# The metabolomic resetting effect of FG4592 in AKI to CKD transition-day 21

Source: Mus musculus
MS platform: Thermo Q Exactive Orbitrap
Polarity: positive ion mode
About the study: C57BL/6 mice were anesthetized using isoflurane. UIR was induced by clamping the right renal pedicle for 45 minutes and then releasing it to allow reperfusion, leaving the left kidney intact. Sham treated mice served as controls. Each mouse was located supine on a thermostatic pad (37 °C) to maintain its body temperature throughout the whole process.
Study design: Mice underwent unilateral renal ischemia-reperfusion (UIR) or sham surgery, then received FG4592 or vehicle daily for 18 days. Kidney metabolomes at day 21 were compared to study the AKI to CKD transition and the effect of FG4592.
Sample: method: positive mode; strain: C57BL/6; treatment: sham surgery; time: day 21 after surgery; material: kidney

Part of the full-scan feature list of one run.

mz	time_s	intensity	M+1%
84.1	738	9.9e5	-
104.1	738	9.9e5	-
120.1	738	9.8e5	-
110.5	738	9.4e5	-
185.0	738	8.6e5	-
92.7	738	6.3e5	-
109.0	738	6.2e5	-
193.1	738	4.6e5	-
237.2	738	2.7e5	-
179.0	738	2.6e5	-
337.3	738	2.5e5	-
112.0	739	3.1e6	-
116.1	739	2.3e6	-
102.1	739	2.3e6	6
341.3	739	1.8e6	-
342.2	739	1.6e6	-
127.0	739	1.0e6	-
156.1	739	9.2e5	-
422.3	739	8.4e5	-
89.5	739	8.0e5	-
297.3	739	7.9e5	-
120.0	739	6.8e5	-
90.5	739	5.8e5	-
132.1	739	5.6e5	-
150.1	739	5.1e5	-
129.1	739	3.8e5	-
217.2	739	3.6e5	-
172.2	739	2.6e5	-
137.1	739	2.5e5	-
91.5	739	2.4e5	-
451.3	741	4.3e6	32
424.3	741	2.9e6	21
231.3	741	1.8e6	-
405.3	741	1.6e6	-
573.4	741	1.5e6	-
111.1	741	1.2e6	-
253.2	741	7.7e5	-
603.4	741	6.6e5	-
114.1	741	5.9e5	-
327.2	741	4.6e5	-
